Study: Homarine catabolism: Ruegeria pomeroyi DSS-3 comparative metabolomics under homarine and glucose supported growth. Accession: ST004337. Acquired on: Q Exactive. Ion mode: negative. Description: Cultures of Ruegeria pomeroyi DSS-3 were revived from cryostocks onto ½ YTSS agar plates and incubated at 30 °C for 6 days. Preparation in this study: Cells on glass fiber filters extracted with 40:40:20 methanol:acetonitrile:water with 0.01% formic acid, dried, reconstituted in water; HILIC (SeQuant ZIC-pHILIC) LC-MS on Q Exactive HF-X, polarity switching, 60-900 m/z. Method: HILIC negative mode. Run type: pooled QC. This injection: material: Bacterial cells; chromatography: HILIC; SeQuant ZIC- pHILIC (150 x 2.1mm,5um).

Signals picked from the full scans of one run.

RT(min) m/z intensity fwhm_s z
10.79 228.9316 5.2e4 32 -
10.79 148.1122 4.1e4 10 -
10.79 256.9143 4.1e4 7 -
10.81 61.0163 1.3e5 11 -
10.81 105.9347 4.6e4 10 -
10.82 116.9274 2.7e5 103 -
10.82 156.9432 1.8e5 86 -
10.82 227.2013 5.3e4 17 -
10.82 176.9285 4.3e4 14 -
10.84 194.9053 2.6e5 99 -
10.84 216.9214 6.6e4 77 -
10.84 74.9925 5.8e4 19 -
10.84 188.9387 5.8e4 65 -
10.84 226.8220 4.9e4 10 -
10.86 288.1202 1.0e5 13 -
10.86 186.0400 4.7e4 9 -
10.87 142.0499 3.5e5 14 -
10.87 89.0232 9.1e4 26 -
10.87 136.9356 5.3e4 94 -
10.89 98.0599 7.6e4 14 -
10.89 199.1697 5.9e4 6 -
10.89 195.9388 5.0e4 32 -
10.90 214.0813 1.3e5 15 -
10.90 134.9720 8.2e4 73 -
10.90 87.0188 6.9e4 25 -
10.90 113.0232 6.7e4 36 -
10.90 157.0112 4.4e4 9 -
10.92 145.0510 4.1e5 6 -
10.92 120.0556 3.0e5 6 -
10.92 171.0668 2.8e5 6 -
10.92 105.0446 2.7e5 7 -
10.92 121.0508 2.6e5 7 -
10.92 118.0399 2.5e5 4 -
10.92 157.0510 2.4e5 4 -
10.92 186.0778 2.3e5 5 -
10.92 131.0353 2.2e5 6 -
10.92 130.0400 2.2e5 5 -
10.92 133.0509 1.8e5 7 -
10.92 144.0556 1.3e5 7 -
10.92 177.0773 1.2e5 5 -
10.92 189.0774 1.1e5 7 -
10.92 198.0780 1.0e5 10 -
10.92 187.0616 9.6e4 6 -
10.92 164.0456 8.8e4 8 -
10.92 90.0086 5.7e4 20 -
10.92 221.1543 5.5e4 13 -
10.92 61.0262 4.6e4 10 -
10.92 61.0089 4.6e4 10 -
10.94 91.0289 4.0e5 7 -
10.94 92.0242 2.4e5 4 -
10.94 148.0507 2.2e5 6 -
10.94 134.0349 2.1e5 5 -
10.94 150.0664 1.8e5 6 -
10.94 163.0616 1.8e5 12 -
10.94 66.0085 1.6e5 3 -
10.94 159.0667 1.5e5 5 -
10.94 122.0348 1.4e5 6 -
10.94 107.0239 1.3e5 5 -
10.94 138.0663 1.2e5 5 -
10.94 114.0185 1.1e5 7 -
10.94 147.0666 1.0e5 5 -
10.94 108.0191 8.5e4 14 -
10.94 96.0554 7.8e4 10 -
10.94 113.0345 6.1e4 10 -
10.94 172.0621 6.0e4 11 -
10.94 152.0457 4.7e4 9 -
10.94 116.0243 4.2e4 6 -
10.94 128.0091 3.9e4 9 -
10.95 121.0284 4.1e5 16 -
10.95 166.0218 1.0e5 8 -
10.95 143.0340 4.5e4 21 -
10.97 115.0025 4.9e4 43 -
10.97 140.9850 4.9e4 9 -
10.98 61.0169 1.1e5 16 -
10.98 215.0324 6.4e4 16 -
10.98 78.9177 5.2e4 10 -
11.00 179.0556 7.7e4 18 -
11.02 88.0391 6.8e4 19 -
11.02 116.0342 4.4e4 10 -
11.03 134.0714 5.2e4 12 -
11.06 115.0057 7.1e4 10 -
11.06 273.0081 5.2e4 14 -
11.06 129.0546 5.1e4 29 -
11.08 138.0186 6.7e4 82 -
11.08 292.1921 3.9e4 17 -
11.09 127.0502 3.9e5 13 -
11.09 167.0430 3.6e5 16 -
11.09 91.0580 1.9e5 12 -
11.09 341.0089 1.1e5 13 -
11.09 320.0273 9.4e4 11 -
11.09 156.9956 5.5e4 25 -
11.09 129.0294 4.1e4 5 -
11.11 61.0265 6.4e4 11 -
11.11 335.0951 5.5e4 8 -
11.11 183.0170 4.5e4 8 -
11.12 313.1130 2.9e5 10 -
11.12 397.0042 2.2e5 13 1
11.12 346.0558 9.1e4 22 -
11.12 229.0438 4.5e4 11 -
11.14 207.0358 8.4e4 18 -
11.14 362.9910 7.1e4 13 -
11.14 210.9312 5.2e4 26 -
11.14 146.0579 4.9e4 11 -
11.15 321.0237 5.9e4 8 -
11.15 82.0479 5.6e4 6 -
11.15 140.9851 4.8e4 7 -
11.15 473.2823 4.7e4 17 -
11.20 61.0042 6.1e4 15 -
11.20 373.0229 5.5e4 22 -
11.22 325.1253 9.9e4 20 -
11.22 162.9592 5.0e4 10 -
11.22 157.0113 4.9e4 5 -
11.25 72.0079 5.4e4 40 -
11.26 540.0539 5.9e4 11 -
11.26 165.0773 4.2e4 8 -
11.26 166.9564 4.1e4 7 -
11.28 662.1018 2.3e5 17 1
11.30 71.0126 1.0e5 38 -
11.30 198.0779 8.1e4 18 -
11.30 149.0459 6.4e4 10 -
11.30 61.0260 6.3e4 5 -
11.30 132.8667 4.0e4 19 -
11.31 161.0449 8.7e4 43 -
11.31 87.0187 4.0e4 7 -
11.33 363.9750 5.6e4 7 -
11.34 208.0199 9.2e4 8 -
11.34 191.0933 4.2e4 12 -
11.36 61.0086 5.2e4 6 -
11.36 78.9577 3.8e4 6 -
11.37 341.9930 8.4e4 8 -
11.39 188.0557 3.8e5 11 -
11.39 92.0242 3.8e5 4 -
11.39 82.0286 3.7e5 16 -
11.39 136.0506 2.9e5 12 -
11.39 163.0616 2.7e5 16 -
11.39 131.0353 2.7e5 4 -
11.39 122.0348 2.5e5 4 -
11.39 82.0398 2.5e5 4 -
11.39 134.0349 2.4e5 16 -
11.39 123.0552 2.2e5 18 -
11.39 159.0667 2.1e5 4 -
11.39 124.0505 2.1e5 4 -
11.39 110.0348 2.0e5 17 -
11.39 65.9973 1.9e5 6 -
11.39 130.0400 1.8e5 16 -
11.39 186.0777 1.8e5 9 -
11.39 107.0239 1.7e5 17 -
11.39 108.0191 1.4e5 5 -
11.39 162.0664 1.4e5 5 -
11.39 97.0395 1.4e5 30 -
11.39 173.0823 1.2e5 27 -
11.39 93.0082 1.1e5 24 -
11.39 177.0773 1.1e5 37 -
11.39 173.0457 1.0e5 11 -
11.39 137.0345 1.0e5 11 -
11.39 111.0188 9.6e4 20 -
11.39 108.0555 9.3e4 6 -
11.39 134.0713 8.4e4 7 -
11.39 190.0728 6.6e4 23 -
11.39 160.0507 5.6e4 14 -
11.39 187.0616 5.4e4 11 -
11.39 78.9177 5.2e4 17 -
11.39 139.0502 4.6e4 9 -
11.40 321.0114 1.4e5 23 -
11.44 129.0375 2.1e5 7 -
11.44 398.9888 8.7e4 26 -
11.45 359.0450 1.2e5 25 -
11.47 63.9994 9.6e4 24 -
11.47 74.9926 6.0e4 26 -
11.48 231.0982 5.8e4 6 -
11.50 61.0006 3.6e5 21 -
11.50 96.9836 2.3e5 125 -
11.50 528.0799 8.9e4 8 -
11.51 134.0349 1.8e5 18 -
11.51 210.0589 1.4e5 16 -
11.51 138.0662 1.3e5 9 -
11.51 95.0238 1.3e5 17 -
11.51 143.1067 1.3e5 37 -
11.51 125.0345 1.1e5 27 -
11.51 115.0389 7.4e4 14 -
11.53 145.0510 4.1e5 16 -
11.53 65.0132 2.9e5 9 -
11.53 121.0508 2.4e5 21 -
11.53 171.0668 1.9e5 17 -
11.53 118.0399 1.6e5 17 -
11.53 506.0980 1.2e5 7 -
11.53 123.9011 1.1e5 21 -
11.53 198.0779 9.3e4 7 -
11.53 108.0555 7.1e4 11 -
11.54 61.0166 3.0e5 5 -
11.54 147.0665 1.2e5 24 -
11.54 181.0135 1.0e5 10 -
11.56 316.0844 2.2e5 21 -
11.56 111.0552 1.4e5 6 -
11.56 184.0012 1.0e5 23 -
11.56 96.0555 7.3e4 18 -
11.56 80.9156 6.7e4 16 -
11.57 61.0009 3.4e5 4 -
11.57 331.0551 1.7e5 19 -
11.57 214.0802 1.3e5 27 -
11.57 61.0359 1.3e5 20 -
11.57 129.0183 1.3e5 18 -
11.57 322.0076 8.8e4 22 -
11.57 90.0085 8.2e4 14 -
11.57 123.9472 7.4e4 27 -
11.59 293.0991 2.3e5 13 -
11.59 484.1165 1.2e5 18 -
11.59 226.8216 8.9e4 36 -
11.59 487.3629 8.0e4 7 -
11.59 202.0028 7.8e4 16 -
11.61 120.0556 2.5e5 40 -
11.61 61.1154 2.3e5 30 -
11.61 147.0419 2.2e5 16 -
11.61 248.9731 1.3e5 30 -
11.61 100.9449 1.1e5 144 -
11.61 100.0392 9.7e4 21 -
11.61 121.0396 8.9e4 21 -
11.61 157.0115 7.1e4 9 -
11.61 186.0252 6.4e4 8 -
11.62 331.0454 9.3e4 10 -
11.62 85.0283 9.0e4 20 -
11.62 475.9656 7.0e4 12 -
11.64 397.9882 3.4e5 28 -
11.64 78.9656 1.4e5 175 -
11.64 353.0374 1.1e5 21 -
11.64 226.8247 7.6e4 10 -
11.65 315.0699 9.2e4 19 -
11.67 68.0130 3.3e5 8 -
11.67 82.0398 2.4e5 18 -
11.67 284.2675 9.6e4 11 -
11.67 134.0713 7.5e4 15 -
11.67 156.9955 5.8e4 19 -
11.68 217.0825 9.8e4 11 -
11.70 61.0169 1.7e5 20 -
11.73 341.9930 9.9e4 6 -
11.73 104.0341 6.5e4 20 -
11.75 499.1988 5.1e4 9 -
11.77 500.2023 2.9e5 14 -
11.77 208.0199 8.7e4 12 -
11.77 108.9951 4.8e4 35 -
11.77 210.9312 3.9e4 28 -
11.78 235.9533 1.1e5 73 -
11.78 273.9920 4.5e4 4 -
11.78 61.0094 4.3e4 5 -
11.78 126.0299 4.0e4 9 -
11.80 149.0459 9.6e4 35 -
11.80 110.9841 4.9e4 18 -
11.80 363.9753 4.9e4 9 -
11.80 522.1837 4.1e4 8 -
11.83 343.9948 2.7e5 14 -
11.83 208.9341 9.4e4 34 -
11.83 286.9119 5.3e4 42 -
11.84 136.9357 4.7e4 20 -
11.86 352.1458 2.6e5 13 -
11.86 90.9701 1.6e5 32 -
11.86 78.9176 5.0e4 11 -
11.88 486.1868 1.2e5 14 -
11.88 293.8911 8.0e4 10 -
11.88 344.9979 4.2e4 9 -
11.89 375.1310 1.8e5 13 -
11.89 416.1446 1.5e5 13 -
11.89 389.1259 1.2e5 12 -
11.89 355.1535 4.7e4 11 -
11.91 187.0618 7.4e4 16 -
11.91 399.1544 6.7e4 11 -
11.91 165.0773 4.0e4 10 -
11.91 175.9536 3.8e4 8 -
11.92 65.0132 2.6e5 6 -
11.92 155.9460 2.5e5 56 -
11.92 136.0506 2.5e5 7 -
11.92 130.0400 1.6e5 13 -
11.92 66.0085 1.6e5 6 -
11.92 118.0398 1.6e5 12 -
11.92 133.0509 1.6e5 15 -
11.92 159.0667 1.4e5 21 -
11.92 175.0617 1.4e5 15 -
11.92 147.0665 9.3e4 14 -
11.92 134.0713 8.5e4 12 -
11.92 173.0459 7.2e4 20 -
11.92 146.0349 6.7e4 9 -
11.92 216.0887 6.2e4 11 -
11.92 152.0456 6.0e4 13 -
11.92 113.0345 5.5e4 26 -
11.92 108.0555 5.0e4 10 -
11.92 69.0082 3.8e4 12 -
11.94 87.0187 5.7e4 27 -
11.94 198.0779 3.8e4 14 -
11.96 142.0500 1.1e5 10 -
11.96 154.0112 6.2e4 18 -
11.97 115.0389 3.1e5 13 -
11.97 88.0392 1.6e5 15 -
11.97 78.9578 4.7e4 16 -
11.99 61.0167 1.9e5 8 -
12.01 90.9701 1.9e5 9 -
12.01 190.0727 4.8e4 14 -
12.02 147.0289 3.5e5 14 -
12.02 115.0753 1.6e5 142 -
12.02 173.9610 4.6e4 9 -
12.02 228.9151 4.3e4 6 -
12.02 129.0294 4.1e4 11 -
12.04 146.0714 7.5e4 17 -
12.04 61.0181 7.4e4 13 -
12.04 140.9850 5.8e4 14 -
12.06 96.0555 6.7e4 24 -
12.06 133.0325 5.6e4 15 -
12.06 89.0232 5.4e4 8 -
12.06 133.0591 4.9e4 17 -
12.06 78.9177 4.8e4 5 -
12.07 313.9311 9.3e4 25 -
12.07 294.8883 6.2e4 28 -
12.09 77.9683 1.6e5 178 -
12.09 370.8688 1.1e5 29 -
12.09 61.0265 4.8e4 22 -
12.12 234.9213 1.5e5 32 -
12.12 311.9016 1.4e5 22 -
12.12 123.9009 6.4e4 27 -
12.12 176.9284 6.1e4 23 -
12.12 218.9628 5.0e4 18 -
12.14 274.1046 1.9e5 13 -
12.14 96.9836 1.5e5 5 -
12.14 174.9612 1.3e5 43 -
12.14 312.8990 9.1e4 14 -
12.14 332.8840 7.1e4 37 -
12.14 226.8268 5.5e4 78 -
12.14 66.0084 5.0e4 8 -
12.15 292.8915 3.2e5 37 -
12.17 189.0775 7.3e4 8 -
12.17 171.0056 6.2e4 15 -
12.17 160.0508 4.3e4 6 -
12.19 117.0181 4.3e5 8 -
12.19 156.9431 2.2e5 47 -
12.19 149.0459 6.7e4 8 -
12.19 108.0555 6.5e4 10 -
12.19 172.0620 6.3e4 5 -
12.19 198.0780 4.3e4 6 -
12.19 134.0714 3.9e4 7 -
12.21 156.9541 6.0e4 81 -
12.21 78.9176 4.8e4 7 -
12.22 194.9393 3.5e5 82 -
12.22 233.9239 2.0e5 39 -
12.22 96.9836 1.5e5 54 -
12.22 71.0126 4.5e4 22 -
12.24 77.0534 1.7e5 10 -
12.24 216.9213 6.6e4 42 -
12.24 102.0264 5.6e4 10 -
12.24 93.0081 5.3e4 8 -
12.24 222.9144 4.5e4 20 -
12.24 136.9356 4.3e4 27 -
12.24 123.9463 3.8e4 26 -
12.25 171.1382 5.8e4 22 -
12.25 61.0095 5.1e4 21 -
12.27 120.0370 5.6e4 4 -
12.27 157.0113 4.2e4 22 -
12.29 194.9053 2.5e5 39 -
12.29 61.0258 5.4e4 35 -
12.30 473.2826 3.9e4 6 -
12.32 300.9041 7.8e4 44 -
12.32 61.0044 5.6e4 15 -
12.32 354.8662 5.3e4 25 -
12.32 167.9964 4.3e4 5 -
12.34 171.0153 3.6e5 10 -
12.34 116.9274 2.8e5 25 -
12.34 73.0283 1.8e5 30 -
12.34 134.9720 7.4e4 46 -
12.35 136.9904 1.9e5 9 -
12.35 234.9321 1.1e5 89 -
12.35 61.0143 8.6e4 26 -
12.35 294.8883 4.4e4 8 -
12.37 61.0166 1.5e5 5 -
12.37 192.9973 6.2e4 7 -
12.39 166.9953 6.7e4 12 -
12.39 195.9054 4.4e4 28 -
12.39 78.9176 4.1e4 17 -
12.40 272.8831 4.4e4 26 -
12.42 61.0012 2.1e5 10 -
12.42 61.0368 5.4e4 10 -
12.44 116.9274 3.2e5 56 -
12.44 214.0802 1.2e5 53 -
12.46 213.0735 1.2e5 8 -
12.46 103.9977 4.2e4 14 -
12.46 116.0341 3.9e4 20 -
12.47 65.0133 2.3e5 4 -
12.47 122.0349 2.0e5 6 -
12.47 125.0345 1.0e5 20 -
12.47 108.0555 6.2e4 10 -
12.47 166.0613 5.7e4 20 -
12.47 113.0345 5.7e4 13 -
12.47 160.0507 5.5e4 18 -
12.47 80.9156 4.4e4 21 -
12.47 190.0728 4.1e4 17 -
12.50 275.1251 1.6e5 10 -
12.50 61.0093 4.5e4 13 -
12.52 90.0085 7.6e4 33 -
12.52 193.0347 4.9e4 12 -
12.54 198.0779 5.2e4 28 -
12.54 196.9358 4.0e4 8 -
12.54 176.9284 3.9e4 14 -
12.56 115.0753 1.4e5 27 -
12.56 74.9925 1.1e5 54 -
12.59 123.9017 5.9e4 14 -
